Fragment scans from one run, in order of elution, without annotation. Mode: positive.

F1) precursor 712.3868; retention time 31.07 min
520.5486 5
522.3748 18
591.4832 6
600.2649 6
627.1714 11
656.3065 19
667.6858 4
668.2905 5
684.4161 100
694.3103 17

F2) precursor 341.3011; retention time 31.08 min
95.0844 10
97.0999 5
103.0741 1
109.0998 7
111.1154 3
123.1152 4
137.1306 2
267.2643 3
285.2749 10
341.3004 100

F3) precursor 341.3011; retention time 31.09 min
81.0773 14
95.0869 20
97.0922 21
109.0899 15
111.0740 13
123.0809 17
137.0931 12
249.2351 14
267.2480 55
285.2643 100

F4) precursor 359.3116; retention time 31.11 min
95.0838 5
97.0997 5
109.0997 5
229.9201 9
267.9663 11
269.9618 26
298.3058 6
318.8519 100
328.8475 29
341.3015 12

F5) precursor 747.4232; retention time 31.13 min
184.0148 100
184.9910 4
191.1611 6
547.5177 6
589.6475 4
645.6198 6
687.4185 6
701.5259 12
702.5214 5
729.5444 18

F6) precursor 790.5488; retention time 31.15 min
183.9641 4
591.4836 6
604.4489 5
605.6535 100
649.6044 3
730.1227 4
731.5309 27
772.6967 14
773.5587 7
781.4414 5

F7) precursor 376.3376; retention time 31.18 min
244.1823 25
287.9224 23
314.6669 10
316.2377 30
318.1700 9
331.6744 20
341.2975 19
358.2419 70
359.3244 100
360.4358 9

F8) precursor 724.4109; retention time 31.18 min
191.1403 4
192.1437 3
213.1219 35
214.1253 17
215.1284 2
532.2705 32
533.2734 84
534.2761 27
724.4111 100

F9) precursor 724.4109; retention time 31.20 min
213.0724 3
214.1511 2
532.3112 42
533.3113 100
534.3297 32

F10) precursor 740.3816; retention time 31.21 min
503.0085 8
548.2657 46
549.2662 100
550.2385 55
680.5175 8
681.4580 26
696.3186 8
697.2983 13
722.2896 16
723.3976 16

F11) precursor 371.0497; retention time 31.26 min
128.9225 20
147.0261 18
194.9706 20
241.0968 25
259.1471 81
294.9518 14
310.9235 11
329.0168 100
353.0804 46
355.0557 90

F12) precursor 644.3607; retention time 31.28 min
459.1951 40
572.4453 14
586.4927 45
587.3013 22
588.4717 30
608.1196 18
626.3600 100
627.5215 79
629.3821 17
636.0095 31

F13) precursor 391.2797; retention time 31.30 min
113.0919 38
148.9791 70
166.9810 14
251.1018 4
261.0564 37
278.2148 2
279.0976 100
373.2521 7

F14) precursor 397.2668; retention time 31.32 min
95.0843 26
97.1004 19
109.0999 31
121.0630 29
123.1150 28
137.1299 21
171.0991 37
323.2214 100
341.2294 49
379.2951 26

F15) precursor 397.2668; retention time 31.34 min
209.0789 13
267.1315 16
295.3102 13
320.8232 14
323.2957 39
337.2190 11
339.3448 12
351.2350 12
369.9707 13
379.1580 100

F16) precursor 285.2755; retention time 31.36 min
131.1650 40
173.1491 80
187.0560 67
195.1664 45
201.1491 100
209.1741 56
223.0427 56
229.0889 43
243.2354 54
267.2595 82

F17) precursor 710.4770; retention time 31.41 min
403.3899 13
619.5073 9
635.4664 15
636.6660 18
647.5961 21
650.5701 10
652.5784 45
666.6543 10
692.5558 100
693.4966 30

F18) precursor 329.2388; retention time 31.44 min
209.0746 59
251.0188 74
253.0708 100
255.1560 22
269.2373 19
270.1929 9
271.1243 15
293.2348 16
311.2679 61
312.3130 65

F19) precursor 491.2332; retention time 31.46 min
207.9724 3
208.9811 5
222.9736 3
223.9751 16
224.9758 100
263.2332 2
487.2023 11
488.2153 4
489.2178 40
491.2330 62

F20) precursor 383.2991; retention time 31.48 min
194.7975 1
289.7261 1
323.2222 4
367.6667 1
383.2957 100

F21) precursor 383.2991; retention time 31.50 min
211.1172 4
213.2348 3
227.0488 5
298.2543 3
323.2003 100
324.2432 14
325.1853 3
341.2441 4
342.2295 3
365.2178 35

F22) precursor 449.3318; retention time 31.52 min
305.3129 10
359.3694 10
389.3648 12
393.1834 34
405.2332 14
407.1547 11
408.2833 15
413.4002 24
431.2712 100
432.3295 23

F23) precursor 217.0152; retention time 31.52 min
111.0426 4
114.0898 3
138.9906 3
155.0680 15
157.0948 3
173.0782 8
175.9826 2
177.0060 8
187.0014 3
217.0148 100

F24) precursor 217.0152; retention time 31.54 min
115.1421 8
155.0851 10
157.0557 100
158.0722 11
159.0995 3
173.0997 12
175.0562 14
175.9589 18
198.0671 3
199.0610 42

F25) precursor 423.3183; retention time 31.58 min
311.2253 6
363.2344 4
365.2862 3
367.2453 32
380.9402 2
382.1904 100
387.4756 2
405.2904 20
406.2397 7
414.9560 7

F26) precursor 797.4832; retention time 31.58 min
146.9794 7
164.9181 5
184.0707 100
185.0743 11
592.5607 5
738.5392 7
797.4902 24

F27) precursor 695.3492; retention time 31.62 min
294.9846 19
329.3184 31
506.3597 30
597.5972 24
635.3452 38
636.5065 24
637.5417 38
651.2476 32
653.2735 20
677.2684 100

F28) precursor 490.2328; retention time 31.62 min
97.1000 11
109.0998 9
222.9735 100
223.9750 97
224.9757 36
485.1976 9
486.2013 14
487.2065 47
488.2165 45
490.2319 68

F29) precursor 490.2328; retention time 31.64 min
402.1526 5
463.2817 5
470.3422 8
471.3670 18
472.4648 17
473.4316 11
485.3358 6
486.2478 7
487.2545 100
488.2378 69

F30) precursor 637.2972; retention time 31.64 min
147.1147 13
239.0431 7
329.2382 16
330.2414 22
337.0189 61
393.0809 72
469.1110 23
525.1721 90
581.2343 100
637.2971 9

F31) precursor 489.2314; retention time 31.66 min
95.0844 7
97.1000 8
222.9734 92
223.9748 12
224.9756 10
263.2334 6
485.1994 11
486.2009 25
487.2136 58
489.2287 100

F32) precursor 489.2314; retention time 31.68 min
401.1555 25
431.3239 10
433.2853 16
445.3380 11
470.4688 12
471.4400 48
481.0014 17
485.3466 11
486.4786 20
487.2882 100

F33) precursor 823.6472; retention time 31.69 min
146.9795 7
184.0706 100
185.0741 12
252.1583 5
323.1917 5
423.3174 11
511.8630 7
714.3967 5
786.1758 5

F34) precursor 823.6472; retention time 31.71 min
184.1050 8
199.1025 7
423.3560 100
539.3229 7
764.0801 8
764.7122 34
765.7734 12
767.5886 8
805.6019 12
814.1213 7

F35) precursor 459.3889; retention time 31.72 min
116.9741 5
134.0003 21
134.9841 7
157.9998 14
173.0305 6
175.0261 100
193.0362 4
347.1360 3
401.2417 8
403.1969 6

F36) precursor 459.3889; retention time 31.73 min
133.9644 10
158.0310 18
173.0843 12
174.9754 100
339.2480 8
399.3068 22
401.2430 82
402.8983 35
441.3080 56
442.3463 31

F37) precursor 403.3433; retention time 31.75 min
175.1343 6
176.1016 5
272.1745 4
357.3753 7
365.2972 7
366.3017 30
367.2829 62
384.3051 50
385.2961 100
385.9504 5

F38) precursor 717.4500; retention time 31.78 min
95.0844 5
109.1004 5
135.0786 31
149.0940 15
163.1454 10
184.0706 99
185.0743 10
191.1402 100
219.1712 34
329.2379 21

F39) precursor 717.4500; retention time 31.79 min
183.9628 6
410.2346 5
532.1813 12
635.5511 10
643.8206 4
644.4398 28
657.4443 8
699.6656 28
700.4484 100
707.8156 4

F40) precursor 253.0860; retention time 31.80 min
108.9251 39
116.9665 33
132.9612 18
150.9535 14
168.9815 100
192.9996 16
195.0329 41
211.0279 13
229.9201 46
239.9158 14

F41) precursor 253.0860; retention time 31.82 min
137.0889 7
175.0404 11
176.9547 12
193.1190 34
195.0120 66
207.1814 13
211.0086 84
217.2515 24
225.2544 9
235.2202 100

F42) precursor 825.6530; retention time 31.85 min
184.0865 20
423.3540 48
424.3765 95
425.3535 51
541.2607 20
766.6826 100
789.3339 16
795.7812 11
807.5131 32
808.4510 18

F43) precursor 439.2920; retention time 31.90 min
253.2801 10
325.0714 21
327.1760 15
379.3523 15
381.1288 13
383.3182 11
397.2180 12
403.1849 12
421.2464 100
422.2854 13

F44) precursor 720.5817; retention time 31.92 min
183.9913 100
414.1713 3
437.1786 3
533.3689 4
535.4293 7
635.3699 5
661.8601 3
664.3917 4
702.4156 17
703.4454 8

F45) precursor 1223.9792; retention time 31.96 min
671.0319 44
917.5881 34
939.9991 36
1004.9485 34
1164.6001 28
1167.2971 31
1181.7201 42
1189.0254 27
1206.0634 100
1207.7119 28

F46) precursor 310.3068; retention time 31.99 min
165.2074 3
167.1843 3
184.1632 6
198.2015 3
212.2239 3
240.1876 3
268.2577 4
275.2648 58
292.2004 16
293.2779 100

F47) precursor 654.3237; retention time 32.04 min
369.0484 10
370.1537 10
371.2286 14
594.4824 11
598.2411 10
618.0856 10
635.9229 10
636.6707 22
637.3699 100
645.3594 10

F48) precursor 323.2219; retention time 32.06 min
211.1060 56
212.9297 16
263.2093 19
265.2849 17
277.2545 23
279.2686 11
287.3165 11
295.2968 11
305.2468 100
306.1354 39

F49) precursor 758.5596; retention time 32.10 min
184.0589 100
281.0144 57
282.0020 12
341.0801 9
429.1603 34
503.1411 44
698.5168 10
723.2483 10
740.6349 35
741.6711 18

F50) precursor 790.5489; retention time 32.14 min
184.0972 9
605.6686 100
649.6969 11
718.6265 8
728.5640 7
731.5822 42
742.7815 7
745.4994 11
772.6655 17
773.5734 16

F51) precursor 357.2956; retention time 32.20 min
115.0374 11
227.9220 19
237.9176 5
267.9641 30
276.8121 3
287.0029 2
298.8423 4
316.8537 100
317.8574 5
326.8489 28

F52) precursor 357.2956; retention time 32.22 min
113.1384 7
115.0156 43
133.0402 17
227.2029 27
245.1246 100
265.3314 6
313.0247 6
339.1897 35
340.1121 7
348.7674 5

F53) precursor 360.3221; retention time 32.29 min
105.0686 14
119.0841 2
122.0949 36
269.9624 3
271.9604 1
319.8535 1
320.8503 10
330.8460 3
360.3224 100

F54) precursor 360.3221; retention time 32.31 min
105.0820 37
122.0771 100
240.3006 4
297.0166 5
300.2175 5
302.1856 4
303.0654 3
316.0950 3
324.2077 4
343.3662 15

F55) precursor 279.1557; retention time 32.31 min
95.0844 19
107.0836 9
109.0997 15
121.1002 15
123.1143 11
135.1151 12
149.0212 100
179.0326 17
261.1740 9
261.2168 24

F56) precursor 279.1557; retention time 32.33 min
149.0020 15
163.0673 4
167.0033 22
203.2023 5
205.0076 100
219.1523 7
233.0586 10
237.1829 8
243.1731 8
261.2619 33

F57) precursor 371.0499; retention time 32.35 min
129.0521 20
147.0820 20
195.0320 14
241.0802 31
259.1753 100
295.0034 8
310.9470 9
328.9476 56
353.1524 38
354.9631 83

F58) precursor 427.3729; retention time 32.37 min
101.0584 50
109.1001 3
111.0425 100
129.0529 59
147.0626 6
269.2059 5
318.8518 3
329.2367 3
367.2710 3
403.4278 2

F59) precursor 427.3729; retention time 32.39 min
111.0657 3
128.9887 14
141.1408 2
269.1556 100
287.1675 25
315.2584 3
367.2683 4
385.2681 2
409.2257 5
410.2909 5

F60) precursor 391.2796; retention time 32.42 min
113.0536 45
141.0552 2
148.9472 54
167.0121 12
233.0575 5
261.0106 100
279.0790 82
289.1977 3
373.3123 2

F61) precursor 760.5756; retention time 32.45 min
183.9459 94
280.9896 8
505.0916 10
547.4280 6
575.5287 12
617.5269 27
704.3916 8
742.4768 7
743.5936 100
751.4796 6

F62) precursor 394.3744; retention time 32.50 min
264.1396 29
282.2021 16
334.2917 18
335.9246 21
349.3302 15
350.8300 15
359.3143 13
376.2546 100
377.1698 78
394.3697 62

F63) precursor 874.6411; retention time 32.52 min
590.2312 4
689.6964 100
787.5934 26
789.4059 4
792.9664 3
811.8333 4
815.5300 8
816.3820 7
843.4606 4
857.2877 7

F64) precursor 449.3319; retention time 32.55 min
364.0785 19
365.0171 9
389.2678 44
391.4177 20
393.2104 19
404.3505 18
413.2895 9
431.4241 100
432.2417 31
440.7199 9

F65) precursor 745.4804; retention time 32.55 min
105.0321 4
117.0683 25
124.9975 2
163.1093 3
184.0706 100
185.0741 7
193.0983 31
219.1710 42
295.1443 3
745.4849 4

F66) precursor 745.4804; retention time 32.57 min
184.0910 5
203.1398 6
219.0607 100
560.2064 3
623.4971 3
672.2678 15
727.5659 9
728.4592 30

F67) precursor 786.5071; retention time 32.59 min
184.0143 100
474.1277 7
701.6213 9
726.8583 8
727.7043 13
728.9437 7
730.6171 24
731.6191 14
751.7721 10
768.4570 26

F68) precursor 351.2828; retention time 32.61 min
251.8258 9
265.1525 13
265.9555 7
267.0518 12
291.2917 19
305.1859 12
315.3100 26
323.3985 18
333.2887 100
334.2277 38

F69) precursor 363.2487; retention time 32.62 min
95.0839 15
109.0994 12
121.1003 9
149.0213 100
149.1303 8
231.9186 25
251.0418 12
271.9602 11
322.8485 44
332.8428 10

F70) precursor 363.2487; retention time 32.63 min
99.0712 24
149.0370 15
247.0032 100
261.1793 4
265.1161 12
302.9806 5
305.0382 3
345.2879 25
346.1753 6
363.2435 6

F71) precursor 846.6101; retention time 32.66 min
661.6264 100
759.5594 18
761.2896 7
762.2692 5
783.7399 7
786.6791 7
787.6616 8
828.5936 19
830.0139 7
837.5602 7

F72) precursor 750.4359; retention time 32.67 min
152.0048 4
184.0708 7
185.0910 2
219.1714 6
241.1529 2
314.1070 21
370.1692 8
532.2705 20
588.3325 2
750.4357 100

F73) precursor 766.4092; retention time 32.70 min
133.0839 11
146.9792 10
184.0707 87
247.2023 6
291.2280 7
330.0752 4
583.4342 4
668.4540 4
707.4889 6
766.4092 100

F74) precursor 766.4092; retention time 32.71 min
183.9513 13
548.3628 21
625.5768 49
668.5569 22
681.2393 21
705.5048 14
706.6654 14
707.5038 90
748.4222 24
749.4653 100

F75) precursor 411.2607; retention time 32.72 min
125.1308 8
175.0129 51
217.0149 10
231.0748 100
287.1370 3
299.1366 2
327.0733 6
355.1982 69
369.1200 6
411.2612 12

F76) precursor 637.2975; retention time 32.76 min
147.1148 13
184.0719 3
239.0433 9
295.1055 5
337.0188 58
393.0808 65
469.1106 20
525.1719 91
581.2342 100
637.2943 5

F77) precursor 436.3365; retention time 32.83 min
98.9829 100
100.9874 4
105.0682 3
124.9984 5
149.0212 15
184.0699 5
210.9470 18
211.9497 4
212.9443 11
413.2533 4

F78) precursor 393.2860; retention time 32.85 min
123.1149 6
149.0212 100
150.0245 85
151.0261 36
155.0084 8
167.0327 5
169.0360 6
337.0193 8
375.2420 6
393.2903 20

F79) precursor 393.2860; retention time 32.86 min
113.0906 26
114.0719 16
148.9265 54
149.8912 55
150.9404 36
166.9322 13
263.0919 25
279.1364 20
280.1085 64
281.0995 100

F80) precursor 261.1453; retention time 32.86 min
92.9318 55
95.9252 50
135.1150 62
145.9024 65
149.0203 66
162.1528 55
163.1465 55
174.8159 55
243.1266 65
243.1667 100

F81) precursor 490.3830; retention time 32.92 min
318.1581 14
377.1462 13
391.2565 100
391.9878 8
431.7253 9
432.4863 10
445.4728 16
472.4301 27
473.3433 16
481.8739 21

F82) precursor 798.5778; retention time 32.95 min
183.9492 14
207.9938 18
466.3270 9
591.6058 100
608.3529 6
711.5485 21
738.3883 10
739.6162 49
780.3475 29
781.3728 14

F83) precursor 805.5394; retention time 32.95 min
104.8801 4
133.0843 13
184.0708 100
185.0745 14
234.2239 4
291.2242 5
292.7792 4
381.0370 4
397.9892 4
450.2419 4

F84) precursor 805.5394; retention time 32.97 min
184.0954 8
413.3236 41
414.3407 81
415.3018 50
620.7686 29
661.5627 8
662.4738 33
746.6422 17
787.9415 27
788.6421 100

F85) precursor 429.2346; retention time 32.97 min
98.9829 100
149.0428 3
208.9501 65
318.9178 13
341.0133 8
359.0234 10
361.9579 3
370.9575 7
371.9528 4

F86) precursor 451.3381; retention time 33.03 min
245.0476 47
319.0439 8
391.3222 17
392.3160 20
395.2547 50
415.4166 12
433.3522 100
434.3044 15
443.3004 11
444.2245 9

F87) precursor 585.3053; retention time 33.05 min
194.9416 100
371.2220 13
413.2807 12
499.9654 7
525.5204 7
527.0169 7
550.5287 5
567.4797 34
568.4407 17
576.5619 11

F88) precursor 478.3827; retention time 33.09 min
263.0433 11
371.3143 11
391.2705 62
393.1406 17
418.2153 21
419.1627 12
420.1834 29
434.3074 21
460.2702 100
461.3421 85

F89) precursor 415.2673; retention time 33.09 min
171.0027 5
172.0060 3
189.0130 10
190.0164 6
191.0183 1
301.1369 23
302.1404 57
303.1428 18
415.2666 100

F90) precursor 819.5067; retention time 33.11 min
146.9549 6
146.9798 7
148.0164 6
184.0706 100
185.0741 12
248.8382 6
250.0942 6
395.4140 7
406.3307 8
458.6548 6

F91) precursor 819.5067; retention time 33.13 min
184.0130 24
439.3828 21
634.7611 79
732.5996 26
734.2584 24
735.1271 28
760.5233 100
776.3657 20
801.7740 56
802.6262 34

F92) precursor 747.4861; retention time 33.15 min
183.9926 100
185.0705 4
219.1775 3
547.3566 4
548.3026 3
687.2169 3
712.7714 3
728.9604 4
729.7297 12
730.6422 3

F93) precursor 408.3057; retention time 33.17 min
173.0232 33
296.0570 33
323.2113 42
346.3368 47
349.2691 62
351.0342 45
354.3522 33
363.7628 67
389.3450 100
390.3308 44

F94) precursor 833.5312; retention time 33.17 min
160.1706 3
163.1092 9
163.8256 5
184.0706 100
185.0741 14
219.1708 30
334.1733 5
552.3352 16
746.4680 25
770.4998 10

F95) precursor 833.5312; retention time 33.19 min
183.9927 19
552.4171 28
648.4177 24
704.4515 100
742.5068 26
746.5986 87
760.4084 76
770.5883 57
815.4496 19
816.4955 27

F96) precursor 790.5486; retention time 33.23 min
184.0874 20
520.2999 11
591.4327 13
605.6759 100
645.1255 10
709.0493 11
731.6321 53
747.6665 18
772.5912 15
773.4675 10

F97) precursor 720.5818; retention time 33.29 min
184.0256 100
503.4185 12
535.5449 4
558.5468 4
579.6979 4
588.5178 4
605.6813 24
635.2112 6
702.4037 13
703.5385 12

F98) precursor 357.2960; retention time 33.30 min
115.0374 18
209.9119 4
227.9220 44
237.9175 14
267.9638 29
276.8113 9
287.0042 5
298.8442 4
316.8536 100
326.8489 25

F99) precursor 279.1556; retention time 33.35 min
94.8983 4
95.0842 7
111.1128 5
126.8405 6
135.1141 6
149.0211 100
188.8273 5
207.0792 5
261.2166 6

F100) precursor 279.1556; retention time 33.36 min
113.1327 12
148.9827 23
166.9675 100
201.1370 4
205.0183 45
233.2279 8
235.0287 7
243.1311 10
251.0984 7
261.2375 44

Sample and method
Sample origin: Homo sapiens
Instrument: LTQ Orbitrap Velos
Run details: material: cultured lung cells, lipid extract; treatment: pandemic H1N1 influenza virus (Cal04); extract: MPLEx chloroform/methanol, organic phase (lipids); time: 0 h; strain: Calu-3; method: lipidomics LC-MS/MS, positive mode, C18 column, LTQ Orbitrap Velos
Project: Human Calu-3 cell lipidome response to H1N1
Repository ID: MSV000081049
